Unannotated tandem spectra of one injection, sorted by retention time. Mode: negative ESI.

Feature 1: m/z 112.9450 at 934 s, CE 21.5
68.9616 3
68.9942 100

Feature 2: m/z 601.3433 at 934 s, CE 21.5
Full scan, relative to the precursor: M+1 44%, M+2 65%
274.2109 2
279.0992 2
462.2517 2
510.8172 2
565.3661 100
565.4568 3

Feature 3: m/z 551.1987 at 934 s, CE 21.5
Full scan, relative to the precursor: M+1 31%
68.9943 5
112.9843 100
370.7814 3
398.8206 3
401.0225 3

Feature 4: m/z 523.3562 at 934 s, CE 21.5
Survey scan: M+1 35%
52.9817 3
82.9336 2
143.9443 3
196.8677 2
211.9496 3
232.8924 3
444.9460 3
523.3563 100

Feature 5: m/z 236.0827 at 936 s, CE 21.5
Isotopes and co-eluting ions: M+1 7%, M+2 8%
67.9666 9
91.9298 23
103.9189 17
135.9931 10
142.8123 8
165.0756 9
174.0089 22
176.0242 85
178.0403 100
190.9271 17
236.0826 23

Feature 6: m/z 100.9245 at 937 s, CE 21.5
72.0138 2
100.9246 100

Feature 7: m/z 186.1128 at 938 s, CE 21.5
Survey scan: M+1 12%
70.8964 14
70.9005 4
125.0958 59
129.0547 3
142.8974 7
158.8923 9
186.1128 100

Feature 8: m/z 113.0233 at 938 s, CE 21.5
68.9943 100

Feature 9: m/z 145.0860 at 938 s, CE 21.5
83.0487 12
99.0802 5
99.9245 5
100.9322 40
101.0595 13
101.9322 4
115.9194 100
116.9194 12
116.9275 3
145.0859 5

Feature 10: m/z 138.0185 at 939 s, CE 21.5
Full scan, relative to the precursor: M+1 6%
69.8428 3
70.5069 26
108.0201 10
111.0075 5
138.0184 100

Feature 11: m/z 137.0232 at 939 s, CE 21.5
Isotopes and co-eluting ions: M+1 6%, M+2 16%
93.0332 77
100.9203 13
116.9616 15
126.9952 13
137.0230 100

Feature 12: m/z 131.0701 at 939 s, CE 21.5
52.0385 11
69.9918 11
85.0643 26
87.0436 100
99.9243 40
113.9248 91
124.0005 10
131.0699 55

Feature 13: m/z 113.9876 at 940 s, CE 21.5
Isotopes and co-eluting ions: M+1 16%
54.9964 3
59.0486 5
68.9943 100
69.9976 90
97.9297 13
113.9877 23

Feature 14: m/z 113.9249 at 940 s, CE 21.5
59.0486 4
68.9943 100
69.9976 88
70.0178 2
97.9299 9
113.9249 58

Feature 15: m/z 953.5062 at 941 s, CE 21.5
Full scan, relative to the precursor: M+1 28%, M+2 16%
90.9320 12
91.9299 9
146.9223 38
147.9200 25
149.9358 100
192.9279 24
193.9259 68
454.9705 4
664.1581 4

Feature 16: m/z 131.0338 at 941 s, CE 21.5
85.0645 26
87.0437 100
99.9246 16
113.9247 79
131.0338 48

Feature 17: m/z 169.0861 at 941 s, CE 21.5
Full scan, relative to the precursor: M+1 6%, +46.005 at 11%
71.0487 13
125.0592 8
125.0958 100
126.0996 5
141.0902 5
161.1950 5
169.0862 50

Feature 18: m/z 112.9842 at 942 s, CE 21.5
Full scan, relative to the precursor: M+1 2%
68.9943 100
112.9842 10

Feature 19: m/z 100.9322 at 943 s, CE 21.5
71.0138 2
71.0180 3
100.9321 100

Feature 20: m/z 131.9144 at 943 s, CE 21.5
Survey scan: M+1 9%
70.0339 17
99.9246 8
100.9323 5
115.9194 100

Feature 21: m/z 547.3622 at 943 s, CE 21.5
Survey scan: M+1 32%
68.9942 7
112.9843 100

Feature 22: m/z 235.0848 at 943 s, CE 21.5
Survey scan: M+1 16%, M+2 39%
90.0013 15
90.9321 53
102.9321 36
128.9846 21
136.8611 15
145.0157 100
146.9583 73
176.0251 19
219.1874 20
230.8228 20

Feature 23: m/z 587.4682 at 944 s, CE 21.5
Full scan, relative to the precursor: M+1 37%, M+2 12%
134.1355 1
543.4800 4
587.4683 100

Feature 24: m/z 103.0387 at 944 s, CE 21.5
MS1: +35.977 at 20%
57.0331 53
59.0488 8
68.9619 20
68.9661 100
99.9241 6
100.9248 11
103.0386 15

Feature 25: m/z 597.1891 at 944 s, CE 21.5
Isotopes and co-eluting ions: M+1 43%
100.9321 18
112.9843 10
115.9194 46
117.9585 6
133.8795 5
153.9794 5
158.9746 100
226.8423 6
239.9722 6
245.1487 5

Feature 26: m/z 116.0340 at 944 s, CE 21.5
73.0281 4
99.9244 100
100.9245 6

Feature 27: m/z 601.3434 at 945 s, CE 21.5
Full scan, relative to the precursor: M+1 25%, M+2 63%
519.3262 5
565.3668 100

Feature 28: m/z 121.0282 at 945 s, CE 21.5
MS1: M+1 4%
64.9976 2
72.0905 2
94.0285 4
121.0282 100

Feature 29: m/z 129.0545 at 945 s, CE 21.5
52.9881 23
85.0280 100
97.9294 26
99.9242 40
101.0232 37
129.0545 75

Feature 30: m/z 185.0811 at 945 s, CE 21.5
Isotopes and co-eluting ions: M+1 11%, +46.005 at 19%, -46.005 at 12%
110.1091 9
123.0802 15
125.0957 32
140.8990 45
141.0909 100
156.8936 83
185.0813 80

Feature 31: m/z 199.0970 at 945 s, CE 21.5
69.0176 44
69.0219 100
96.9248 7
110.9418 7
137.0961 7
154.8945 6
155.1070 28
156.8938 14
199.0968 41

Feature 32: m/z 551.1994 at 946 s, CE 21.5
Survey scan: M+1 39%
64.0206 3
68.9250 100
68.9942 12
112.9842 89
140.9599 4

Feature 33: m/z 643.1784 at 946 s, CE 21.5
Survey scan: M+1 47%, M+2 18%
56.9217 8
60.0782 9
74.0458 9
100.9323 24
115.9192 44
158.9745 100
311.9794 10
324.1556 10

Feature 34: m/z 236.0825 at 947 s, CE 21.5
70.8983 47
70.9024 16
87.9361 10
91.9301 19
103.9189 19
145.9293 17
174.0090 33
176.0243 77
178.0396 100
186.0205 10
236.0845 15

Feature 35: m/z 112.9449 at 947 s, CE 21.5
68.9942 100

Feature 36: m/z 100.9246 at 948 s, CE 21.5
59.9387 3
73.0281 3
100.9246 100

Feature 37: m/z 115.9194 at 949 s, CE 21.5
99.9243 11
115.9194 100

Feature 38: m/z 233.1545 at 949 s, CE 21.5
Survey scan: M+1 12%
83.0488 2
97.0644 1
188.9424 2
233.1541 100

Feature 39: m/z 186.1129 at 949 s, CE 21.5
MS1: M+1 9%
59.0123 3
75.9344 2
125.0960 62
142.0938 2
142.8970 7
158.8921 8
186.1128 100

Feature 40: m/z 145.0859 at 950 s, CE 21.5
83.0488 10
99.0800 3
99.9242 4
100.9322 36
101.0594 10
101.9321 4
115.9194 100
116.9193 12
116.9273 5
145.0861 7

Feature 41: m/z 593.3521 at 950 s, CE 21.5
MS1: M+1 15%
60.9568 11
74.8929 9
100.9322 14
115.9192 45
158.9744 100
290.1436 11
324.2510 16

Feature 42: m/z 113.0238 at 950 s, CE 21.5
68.9942 100

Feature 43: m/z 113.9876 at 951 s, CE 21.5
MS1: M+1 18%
59.0486 4
62.9647 2
68.9942 100
69.9976 95
97.9297 11
113.9878 17

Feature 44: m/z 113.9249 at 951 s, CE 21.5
57.0329 3
59.0487 4
68.9943 100
69.9976 88
97.9300 7
113.9249 73

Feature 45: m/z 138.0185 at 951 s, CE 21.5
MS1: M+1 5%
53.0136 4
108.0201 11
118.9661 4
138.0184 100

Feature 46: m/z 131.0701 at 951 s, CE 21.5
50.9932 14
85.0642 29
87.0434 91
99.9244 36
113.9248 100
131.0701 64

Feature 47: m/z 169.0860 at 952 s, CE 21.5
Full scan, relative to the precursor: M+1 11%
63.9952 4
71.0488 4
97.0646 7
109.0002 4
125.0596 10
125.0959 100
169.0861 39

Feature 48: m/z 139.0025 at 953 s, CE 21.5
111.0074 90
139.0028 100

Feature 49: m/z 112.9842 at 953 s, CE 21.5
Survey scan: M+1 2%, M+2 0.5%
68.9942 100
112.9842 10

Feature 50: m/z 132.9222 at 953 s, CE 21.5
100.9321 6
115.9194 100
116.9195 4
132.9221 21

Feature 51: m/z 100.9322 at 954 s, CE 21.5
52.0424 1
100.9322 100

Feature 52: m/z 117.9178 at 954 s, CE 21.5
71.0177 11
75.0915 2
99.9243 100
100.9245 15
101.9226 4
117.9177 37

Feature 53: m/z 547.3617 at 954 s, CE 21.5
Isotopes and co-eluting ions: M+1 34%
68.9942 11
112.9842 100

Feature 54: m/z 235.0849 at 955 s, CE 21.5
68.9616 21
68.9657 100
87.0100 4
90.9320 12
102.9322 9
145.0155 26
146.9585 16
173.0103 5
178.0402 8

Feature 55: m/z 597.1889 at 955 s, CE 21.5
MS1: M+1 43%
100.9321 15
112.9842 16
115.9193 51
158.9744 100
170.9170 5
478.6844 6
499.2825 6

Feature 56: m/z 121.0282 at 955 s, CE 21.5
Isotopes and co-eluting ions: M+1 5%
70.1703 10
70.1746 8
78.7720 2
94.0286 3
121.0282 100

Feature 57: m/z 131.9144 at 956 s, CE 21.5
70.2118 13
99.9244 6
100.9321 5
115.9194 100

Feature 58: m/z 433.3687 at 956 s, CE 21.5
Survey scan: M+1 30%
389.3792 8
433.3688 100

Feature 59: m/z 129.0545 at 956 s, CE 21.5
69.9743 32
69.9786 100
85.0280 46
99.9244 24
101.0232 22
115.9168 11
129.0537 21

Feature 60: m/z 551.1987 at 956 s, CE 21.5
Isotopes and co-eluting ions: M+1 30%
68.9230 23
68.9271 88
68.9940 16
73.0264 3
112.9842 100
173.1810 4
187.1665 4
348.6866 4
512.2250 4

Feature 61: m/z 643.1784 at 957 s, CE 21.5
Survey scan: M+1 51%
94.9296 4
100.9325 11
115.9195 44
158.9745 100
211.0187 4
268.3334 4

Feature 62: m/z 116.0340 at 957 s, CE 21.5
70.6380 12
73.0280 4
99.9244 100

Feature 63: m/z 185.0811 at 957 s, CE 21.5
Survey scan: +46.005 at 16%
57.0603 7
93.8847 9
118.8739 8
123.0804 11
125.0961 24
140.8989 77
141.0911 91
156.8937 100
185.0810 70

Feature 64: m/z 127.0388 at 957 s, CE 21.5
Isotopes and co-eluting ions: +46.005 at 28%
58.0837 31
83.0486 100
127.0382 57

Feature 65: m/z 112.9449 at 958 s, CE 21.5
68.9942 100

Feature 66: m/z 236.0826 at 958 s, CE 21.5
82.9209 9
91.9299 24
103.9189 27
135.9927 13
137.9258 9
174.0091 29
176.0245 96
178.0401 100
194.1068 8
236.0829 22

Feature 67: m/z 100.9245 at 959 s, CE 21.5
99.9243 33
100.8980 1
100.9246 33
100.9321 100

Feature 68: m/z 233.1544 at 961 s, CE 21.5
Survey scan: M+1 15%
68.9676 20
68.9718 5
83.0487 2
188.9418 1
200.9393 1
233.1541 100

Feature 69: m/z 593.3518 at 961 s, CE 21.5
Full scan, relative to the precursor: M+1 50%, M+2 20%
68.9218 2
71.0938 2
87.0445 2
100.9322 11
103.9891 2
115.9193 33
158.9745 100
442.1124 2

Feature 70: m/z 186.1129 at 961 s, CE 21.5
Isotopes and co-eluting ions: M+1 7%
125.0959 64
131.8397 3
139.8884 3
142.0941 4
142.8967 10
158.8918 15
186.1126 100

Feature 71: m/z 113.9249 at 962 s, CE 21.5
57.0331 1
59.0486 2
68.9943 51
69.9976 44
70.0285 1
70.8766 4
97.9299 13
113.9249 100

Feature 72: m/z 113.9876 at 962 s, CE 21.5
59.0485 3
68.9943 100
69.9976 88
97.9299 24
113.9875 17

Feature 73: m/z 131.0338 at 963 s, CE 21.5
55.8953 5
85.0644 11
87.0435 39
98.9377 9
99.9243 35
113.0233 6
113.9249 100
131.0334 17

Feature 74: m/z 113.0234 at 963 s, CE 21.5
68.9942 100

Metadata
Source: Solanum lycopersicum
Instrument: Thermo Q Exactive Plus Orbitrap
Strain: Moneymaker
Extract: isopropanol/chloroform/methanol lipid extraction
Method: C30 reversed phase, negative mode
Material: roots
Treatment: hypoxia (48 h waterlogging)
This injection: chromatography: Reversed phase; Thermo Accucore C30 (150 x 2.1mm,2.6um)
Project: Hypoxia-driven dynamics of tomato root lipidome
